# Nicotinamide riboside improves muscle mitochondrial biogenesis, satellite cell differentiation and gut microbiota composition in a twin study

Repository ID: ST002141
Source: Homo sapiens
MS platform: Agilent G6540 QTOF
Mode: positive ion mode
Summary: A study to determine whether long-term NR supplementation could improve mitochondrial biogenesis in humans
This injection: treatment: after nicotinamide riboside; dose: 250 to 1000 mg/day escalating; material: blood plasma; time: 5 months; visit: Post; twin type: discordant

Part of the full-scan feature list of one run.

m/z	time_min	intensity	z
594.157	3.55	5.8e2	-
203.066	3.55	5.8e2	-
1012.067	3.55	5.5e2	-
988.108	3.55	5.0e2	-
564.478	3.55	5.0e2	-
989.138	3.55	4.9e2	-
542.514	3.55	4.5e2	-
759.573	3.55	4.3e2	-
786.277	3.55	3.9e2	-
283.008	3.56	1.8e3	-
320.964	3.56	7.6e2	-
547.401	3.56	7.3e2	-
992.099	3.56	7.2e2	-
364.143	3.56	6.0e2	-
187.071	3.56	5.9e2	-
285.300	3.56	4.8e2	-
987.146	3.56	4.6e2	-
148.121	3.56	4.2e2	-
905.425	3.56	4.0e2	-
945.289	3.56	3.8e2	-
364.339	3.57	1.4e3	-
366.373	3.57	1.2e3	-
384.347	3.57	1.2e3	-
408.181	3.57	9.7e2	-
1008.074	3.57	8.5e2	-
470.578	3.57	7.0e2	-
262.167	3.57	5.7e2	-
435.180	3.57	5.5e2	-
266.753	3.57	4.9e2	-
768.307	3.57	4.2e2	-
616.452	3.57	4.2e2	-
166.086	3.57	4.2e2	-
614.487	3.58	1.2e3	-
205.126	3.58	9.8e2	-
322.960	3.58	7.8e2	-
817.715	3.58	7.5e2	-
990.101	3.58	7.5e2	-
184.047	3.58	7.4e2	-
408.178	3.58	6.7e2	-
289.296	3.58	6.2e2	-
472.575	3.58	6.1e2	-
615.088	3.58	5.5e2	-
242.222	3.58	5.3e2	-
996.094	3.58	4.6e2	-
694.378	3.58	4.1e2	-
760.584	3.58	3.9e2	-
398.640	3.58	3.9e2	-
337.143	3.59	2.2e3	1
525.137	3.59	8.7e2	-
114.066	3.59	8.0e2	-
504.206	3.59	7.5e2	-
396.647	3.59	5.2e2	-
206.191	3.59	4.2e2	-
308.117	3.59	4.2e2	-
119.089	3.59	4.1e2	-
168.124	3.59	4.1e2	-
283.174	3.59	4.0e2	-
585.476	3.59	4.0e2	-
496.339	3.61	1.5e3	1
527.435	3.61	1.2e3	-
212.144	3.61	1.2e3	-
312.156	3.61	1.0e3	-
571.460	3.61	8.6e2	-
288.108	3.61	7.7e2	-
322.713	3.61	6.6e2	-
378.326	3.61	6.6e2	-
302.124	3.61	6.4e2	-
675.675	3.61	5.4e2	-
620.443	3.61	5.3e2	-
239.083	3.61	4.7e2	-
244.191	3.62	9.0e2	-
644.492	3.62	7.2e2	-
798.781	3.62	6.0e2	-
290.905	3.62	5.8e2	-
219.068	3.62	5.8e2	-
618.442	3.62	5.3e2	-
248.782	3.62	5.2e2	-
128.071	3.62	4.8e2	-
346.131	3.62	4.7e2	-
629.503	3.62	4.4e2	-
162.126	3.62	4.1e2	-
323.053	3.63	8.7e2	-
522.356	3.63	7.0e2	-
758.568	3.63	6.2e2	-
334.308	3.63	4.8e2	-
369.387	3.63	4.6e2	-
287.160	3.63	4.2e2	-
277.051	3.63	4.2e2	-
196.023	3.64	1.5e3	-
195.185	3.64	7.0e2	-
409.372	3.64	6.8e2	-
838.641	3.64	6.8e2	-
279.030	3.64	6.1e2	-
794.787	3.64	5.9e2	-
377.298	3.64	4.9e2	-
290.103	3.64	4.2e2	-
336.321	3.65	9.3e2	-
322.284	3.65	6.8e2	-
796.782	3.65	5.9e2	-
473.134	3.65	5.6e2	-
546.509	3.65	4.2e2	-
172.851	3.65	3.9e2	-
122.081	3.66	9.3e2	-
468.581	3.66	9.0e2	-
320.716	3.66	8.6e2	-
246.784	3.66	7.5e2	-
707.490	3.66	7.5e2	-
472.577	3.66	5.7e2	-
185.164	3.66	4.8e2	-
466.586	3.66	4.3e2	-
81.988	3.66	4.3e2	-
821.703	3.66	3.9e2	-
557.444	3.67	7.6e2	-
708.493	3.67	5.7e2	-
318.719	3.67	5.7e2	-
243.290	3.67	5.2e2	-
266.105	3.67	4.6e2	-
174.124	3.67	4.1e2	-
600.468	3.68	1.0e3	-
394.648	3.68	8.4e2	-
199.065	3.68	5.7e2	-
103.050	3.68	5.4e2	-
350.109	3.68	4.7e2	-
276.195	3.69	8.5e2	-
375.099	3.69	8.4e2	-
226.179	3.69	6.9e2	-
350.114	3.69	5.5e2	-
402.098	3.69	5.4e2	-
257.220	3.69	5.0e2	-
585.352	3.69	4.6e2	-
377.326	3.70	1.1e3	-
333.300	3.70	8.0e2	-
283.177	3.70	4.9e2	-
170.855	3.70	4.6e2	-
672.525	3.70	4.3e2	-
275.045	3.70	4.1e2	-
251.154	3.70	3.8e2	-
273.048	3.71	2.3e3	-
322.717	3.71	4.7e2	-
446.135	3.71	4.2e2	-
169.133	3.71	4.1e2	-
288.226	3.72	1.0e3	-
346.072	3.72	6.7e2	-
237.232	3.72	5.8e2	-
114.091	3.72	4.8e2	-
485.180	3.72	4.6e2	-
145.105	3.72	3.9e2	-
408.368	3.73	2.2e3	-
226.160	3.73	1.5e3	-
658.509	3.73	7.9e2	-
214.181	3.73	7.1e2	-
365.343	3.73	4.6e2	-
251.184	3.73	4.1e2	-
127.086	3.73	4.0e2	-
496.421	3.74	1.9e3	1
262.254	3.74	6.4e2	-
541.450	3.74	6.3e2	-
454.378	3.74	4.8e2	-
585.475	3.74	4.5e2	-
289.292	3.74	4.0e2	-
322.287	3.75	7.6e2	-
428.383	3.75	5.5e2	-
422.306	3.75	5.4e2	-
615.486	3.76	7.1e2	-
363.310	3.76	6.3e2	-
688.522	3.76	4.4e2	-
122.096	3.77	8.6e2	-
202.917	3.78	9.1e2	-
285.296	3.78	6.4e2	-
213.140	3.78	4.4e2	-
322.713	3.78	4.3e2	-
410.346	3.78	3.9e2	-
311.313	3.79	9.6e2	-
244.787	3.79	7.6e2	-
172.096	3.79	5.1e2	-
422.346	3.79	4.8e2	-
498.395	3.79	4.6e2	-
300.200	3.79	3.9e2	-
570.457	3.80	2.2e3	-
540.447	3.80	1.4e3	-
164.073	3.80	7.0e2	-
157.133	3.80	5.7e2	-
59.060	3.80	4.5e2	-
584.473	3.81	1.1e3	-
924.014	3.81	4.0e2	-
468.389	3.82	2.3e3	-
243.135	3.82	6.5e2	-
380.337	3.83	1.9e3	-
556.441	3.83	1.6e3	-
358.092	3.83	4.9e2	-
234.220	3.83	4.7e2	-
155.118	3.83	4.6e2	-
139.050	3.83	4.4e2	-
199.179	3.83	4.0e2	-
81.988	3.83	4.0e2	-
222.112	3.83	3.9e2	-
484.387	3.83	3.8e2	-
664.457	3.84	1.0e3	-
203.064	3.84	8.2e2	-
96.922	3.84	7.5e2	-
